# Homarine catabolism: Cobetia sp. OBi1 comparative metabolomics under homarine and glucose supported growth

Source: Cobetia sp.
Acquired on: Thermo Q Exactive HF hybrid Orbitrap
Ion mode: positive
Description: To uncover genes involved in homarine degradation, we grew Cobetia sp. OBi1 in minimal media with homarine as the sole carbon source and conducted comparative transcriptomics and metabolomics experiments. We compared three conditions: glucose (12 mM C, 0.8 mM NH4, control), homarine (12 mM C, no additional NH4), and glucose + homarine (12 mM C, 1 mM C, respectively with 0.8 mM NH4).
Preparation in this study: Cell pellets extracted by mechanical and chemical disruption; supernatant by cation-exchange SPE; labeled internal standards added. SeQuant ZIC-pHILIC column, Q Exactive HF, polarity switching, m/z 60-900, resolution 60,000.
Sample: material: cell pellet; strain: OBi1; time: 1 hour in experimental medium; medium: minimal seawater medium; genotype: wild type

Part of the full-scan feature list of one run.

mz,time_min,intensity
106.053,7.91,3.6e4
198.113,7.92,8.0e3
123.081,7.94,1.2e4
134.081,7.98,1.6e4
263.082,8.01,7.9e3
183.010,8.05,8.5e3
120.081,8.07,2.6e4
236.074,8.07,1.6e4
233.112,8.07,1.5e4
447.348,8.07,1.2e4
136.051,8.07,1.2e4
342.107,8.07,9.3e3
96.045,8.08,1.1e5
96.056,8.08,9.8e4
85.077,8.08,9.6e4
163.133,8.08,8.8e4
123.056,8.08,8.2e4
102.092,8.08,7.1e4
97.040,8.08,7.1e4
85.052,8.08,6.9e4
216.086,8.08,6.2e4
120.056,8.08,6.0e4
99.056,8.08,5.7e4
259.148,8.08,5.4e4
110.072,8.08,5.1e4
69.045,8.08,5.0e4
107.061,8.08,4.8e4
84.056,8.08,4.2e4
232.120,8.08,3.1e4
137.057,8.08,2.8e4
97.051,8.08,2.8e4
113.046,8.08,2.7e4
121.051,8.08,2.4e4
106.066,8.08,2.3e4
119.061,8.08,1.7e4
210.059,8.08,1.7e4
70.041,8.08,1.6e4
126.128,8.08,1.6e4
126.066,8.08,1.5e4
134.097,8.08,1.4e4
123.081,8.08,1.4e4
159.023,8.08,1.3e4
114.128,8.08,1.2e4
150.128,8.08,1.1e4
121.040,8.08,1.1e4
122.060,8.08,8.8e3
111.067,8.10,5.2e4
104.108,8.10,8.7e3
175.108,8.12,2.6e4
183.150,8.12,1.2e4
126.103,8.12,1.2e4
106.075,8.12,1.0e4
186.186,8.12,1.0e4
108.045,8.12,9.9e3
179.064,8.12,9.3e3
136.022,8.12,7.9e3
312.230,8.12,7.9e3
103.956,8.13,2.2e4
144.139,8.13,2.0e4
186.953,8.13,1.5e4
115.095,8.13,1.3e4
124.112,8.13,9.9e3
175.054,8.13,9.4e3
132.965,8.13,8.3e3
168.123,8.13,8.3e3
124.898,8.15,6.0e4
99.092,8.15,2.9e4
139.087,8.15,9.0e3
164.067,8.17,5.0e4
139.018,8.17,3.8e4
106.053,8.17,3.7e4
148.112,8.17,1.4e4
156.139,8.17,1.3e4
108.056,8.17,1.3e4
397.974,8.17,9.5e3
709.515,8.17,8.7e3
63.064,8.17,8.2e3
477.163,8.18,2.1e4
173.092,8.18,1.7e4
494.074,8.18,1.7e4
112.112,8.18,1.6e4
140.057,8.18,1.5e4
117.103,8.18,1.4e4
539.132,8.18,1.2e4
151.097,8.18,1.2e4
132.077,8.18,1.2e4
82.066,8.18,1.1e4
114.067,8.18,1.1e4
473.265,8.18,1.0e4
182.068,8.18,9.5e3
124.087,8.20,6.1e4
369.981,8.20,2.5e4
123.092,8.20,2.3e4
136.076,8.20,1.2e4
357.968,8.20,1.2e4
85.040,8.20,1.2e4
415.212,8.20,9.9e3
117.139,8.20,9.1e3
105.068,8.20,8.2e3
182.165,8.22,9.7e4
113.048,8.22,5.7e4
141.139,8.22,4.5e4
267.155,8.22,2.4e4
382.131,8.22,1.9e4
369.136,8.22,1.6e4
140.144,8.22,1.6e4
165.139,8.22,1.6e4
93.058,8.22,1.4e4
226.054,8.22,1.3e4
75.094,8.22,1.2e4
140.082,8.22,1.2e4
126.054,8.22,1.2e4
128.144,8.22,1.2e4
147.077,8.22,1.2e4
516.056,8.22,1.1e4
180.045,8.22,1.0e4
171.186,8.22,9.6e3
239.149,8.22,9.0e3
172.116,8.24,8.8e4
282.049,8.24,4.9e4
123.041,8.24,3.8e4
455.181,8.24,3.7e4
509.161,8.24,3.1e4
124.076,8.24,1.5e4
128.071,8.24,1.3e4
145.979,8.24,1.1e4
144.102,8.24,1.1e4
387.163,8.24,1.0e4
188.129,8.24,9.4e3
82.049,8.24,8.5e3
222.098,8.25,5.6e4
186.076,8.25,4.1e4
94.041,8.25,3.7e4
367.983,8.25,3.0e4
90.056,8.25,1.7e4
155.118,8.25,1.3e4
272.143,8.25,1.1e4
126.092,8.25,1.1e4
180.982,8.25,1.1e4
86.085,8.25,9.6e3
204.087,8.27,9.8e4
100.113,8.27,8.9e4
302.146,8.27,3.8e4
368.099,8.27,2.6e4
123.081,8.27,1.7e4
357.099,8.27,1.3e4
120.093,8.27,1.1e4
245.090,8.28,2.0e4
413.125,8.28,1.2e4
423.183,8.28,1.2e4
67.042,8.28,1.0e4
109.082,8.28,9.4e3
181.997,8.28,8.9e3
172.110,8.30,1.0e4
115.051,8.30,9.9e3
119.084,8.32,2.8e4
141.984,8.32,9.1e3
97.992,8.32,9.0e3
106.053,8.33,4.0e4
420.122,8.33,2.8e4
395.143,8.33,2.7e4
196.064,8.33,2.4e4
109.102,8.33,1.6e4
158.081,8.33,1.6e4
142.869,8.33,1.6e4
172.153,8.33,1.1e4
291.273,8.33,7.9e3
157.061,8.35,3.4e4
368.067,8.35,3.0e4
150.027,8.35,1.5e4
173.129,8.35,1.3e4
185.128,8.35,9.9e3
63.064,8.35,9.1e3
87.064,8.35,8.3e3
235.081,8.37,1.8e4
157.057,8.39,1.1e4
227.265,8.39,1.0e4
174.039,8.40,7.6e4
157.170,8.40,3.3e4
272.133,8.40,3.1e4
171.049,8.40,1.2e4
151.087,8.40,1.0e4
336.327,8.40,9.2e3
224.100,8.40,8.6e3
122.547,8.40,8.3e3
258.118,8.42,9.6e4
331.083,8.42,6.2e4
201.116,8.42,3.1e4
162.113,8.42,3.0e4
93.045,8.42,2.3e4
218.063,8.42,1.8e4
220.134,8.42,1.7e4
208.181,8.42,1.6e4
110.035,8.42,1.5e4
183.169,8.42,1.2e4
190.013,8.42,1.2e4
328.086,8.42,9.8e3
388.125,8.42,9.4e3
193.010,8.43,9.7e4
125.131,8.43,6.3e4
228.144,8.43,4.4e4
309.101,8.43,4.1e4
127.140,8.43,3.7e4
216.107,8.43,3.5e4
213.107,8.43,3.3e4
176.039,8.43,2.0e4
146.093,8.43,1.3e4
79.125,8.43,1.3e4
100.040,8.43,1.2e4
68.050,8.43,1.1e4
376.118,8.43,1.1e4
400.888,8.43,1.0e4
306.104,8.43,1.0e4
315.159,8.43,9.3e3
130.123,8.43,9.0e3
137.046,8.43,8.9e3
148.040,8.43,8.7e3
135.030,8.45,1.6e4
144.063,8.45,9.9e3
276.128,8.47,6.7e4
242.123,8.47,3.3e4
153.054,8.47,2.7e4
153.041,8.47,2.2e4
199.181,8.47,1.9e4
123.081,8.47,1.5e4
226.180,8.47,1.2e4
186.060,8.47,1.1e4
280.184,8.47,1.0e4
154.051,8.49,1.0e5
113.033,8.49,8.6e4
228.196,8.49,7.9e4
153.060,8.49,7.8e4
177.055,8.49,6.1e4
197.115,8.49,4.4e4
153.090,8.49,4.0e4
243.155,8.49,2.8e4
178.040,8.49,2.6e4
117.114,8.49,2.6e4
680.481,8.49,1.7e4
333.169,8.49,1.6e4
163.076,8.49,1.3e4
337.983,8.49,1.2e4
335.986,8.49,1.2e4
136.971,8.49,1.1e4
189.135,8.49,1.1e4
199.115,8.49,1.1e4
289.176,8.49,1.1e4
145.080,8.49,1.1e4
208.170,8.49,9.6e3
260.151,8.49,9.2e3
168.158,8.49,9.1e3
136.112,8.49,7.9e3
102.128,8.50,8.3e4
226.108,8.50,1.4e4
185.076,8.50,1.2e4
256.264,8.50,1.2e4
196.081,8.50,1.1e4
155.557,8.50,1.1e4
170.065,8.50,1.1e4
168.123,8.50,9.3e3
100.051,8.50,8.6e3
139.050,8.52,5.7e4
140.126,8.52,2.8e4
244.118,8.52,2.1e4
131.043,8.52,2.0e4
161.096,8.52,1.7e4
755.020,8.52,1.5e4
180.087,8.52,9.8e3
520.356,8.52,8.0e3
220.118,8.54,5.4e4
80.949,8.54,3.9e4
759.015,8.54,2.2e4
198.098,8.54,2.0e4
91.042,8.54,1.4e4
284.134,8.54,1.3e4
234.186,8.54,1.3e4
137.108,8.54,1.2e4
262.238,8.54,1.2e4
244.191,8.54,1.2e4
226.129,8.54,1.1e4
753.023,8.54,1.0e4
180.982,8.54,9.7e3
205.091,8.54,9.2e3
121.029,8.54,8.7e3
338.342,8.55,1.0e5
188.055,8.55,3.0e4
89.035,8.55,2.4e4
203.053,8.55,1.7e4
761.012,8.55,1.6e4
155.087,8.55,1.5e4
313.176,8.55,1.2e4
171.138,8.55,8.6e3
93.045,8.57,2.1e4
148.097,8.57,1.4e4
227.263,8.57,9.2e3
336.327,8.57,9.1e3
257.154,8.58,3.3e4
164.057,8.58,1.8e4
229.200,8.58,1.2e4
197.129,8.58,1.0e4
193.095,8.58,8.7e3
129.103,8.60,4.7e4
82.946,8.60,1.5e4
123.081,8.60,1.4e4
96.922,8.60,8.9e3
160.097,8.60,8.7e3
292.036,8.60,8.6e3
223.977,8.62,2.9e4
198.124,8.62,2.3e4
167.070,8.62,2.3e4
757.018,8.62,2.3e4
140.057,8.62,1.3e4
318.301,8.62,1.1e4
154.134,8.62,9.8e3
217.107,8.62,9.5e3
243.207,8.62,9.0e3
136.022,8.62,8.3e3
252.145,8.64,4.4e4
279.020,8.64,1.2e4
86.084,8.64,9.3e3
151.087,8.64,9.3e3
122.548,8.64,8.7e3
144.102,8.64,8.5e3
280.151,8.65,1.5e4
120.066,8.65,1.2e4
103.051,8.65,1.2e4
168.066,8.65,9.4e3
172.096,8.65,9.1e3
273.254,8.65,8.2e3
182.068,8.65,8.1e3
164.137,8.65,7.9e3
235.093,8.67,1.1e4
158.154,8.69,2.9e4
380.067,8.69,1.2e4
190.050,8.70,3.9e4
133.063,8.70,1.4e4
82.066,8.70,9.2e3
121.040,8.70,8.8e3
123.100,8.70,8.6e3
116.144,8.72,1.7e4
158.137,8.74,8.9e3
123.081,8.76,1.4e4
577.576,8.77,8.0e3
210.197,8.79,3.8e4
168.069,8.79,1.5e4
313.984,8.79,8.4e3
133.064,8.81,1.5e4
295.129,8.84,1.9e4
140.986,8.84,1.1e4
224.100,8.84,9.0e3
166.086,8.84,8.6e3
195.088,8.86,1.6e4
318.301,8.86,8.4e3
122.109,8.87,1.0e5
128.048,8.87,1.6e4
186.197,8.87,1.0e4
152.071,8.87,8.6e3
151.097,8.89,1.0e4
672.279,8.91,2.0e4
167.155,8.92,8.2e4
366.549,8.92,1.1e4
194.118,8.94,1.0e5
98.985,8.94,2.2e4
140.011,8.94,1.3e4
725.049,8.94,1.1e4
176.092,8.96,2.7e4
123.081,8.96,1.5e4
199.037,8.96,1.1e4
406.128,8.97,1.1e4
556.535,8.97,1.1e4
556.555,8.97,9.9e3
106.053,8.99,4.1e4
88.088,8.99,1.6e4
179.064,8.99,1.1e4
741.099,8.99,9.3e3
738.581,8.99,9.1e3
151.087,8.99,9.1e3
96.056,9.01,5.1e4
120.056,9.01,3.3e4
493.215,9.01,2.9e4
106.066,9.01,1.7e4
291.273,9.01,9.4e3
93.045,9.02,2.3e4
120.096,9.02,2.3e4
117.068,9.02,1.8e4
366.052,9.02,1.5e4
580.570,9.02,1.5e4
121.051,9.02,1.3e4
186.186,9.02,1.2e4
579.573,9.02,1.2e4
119.061,9.02,1.1e4
171.186,9.02,9.4e3
158.137,9.02,8.4e3
476.188,9.04,1.1e5
60.058,9.04,5.2e4
180.160,9.04,3.6e4
140.144,9.04,1.1e4
341.009,9.04,1.0e4
172.097,9.04,1.0e4
764.097,9.05,2.4e4
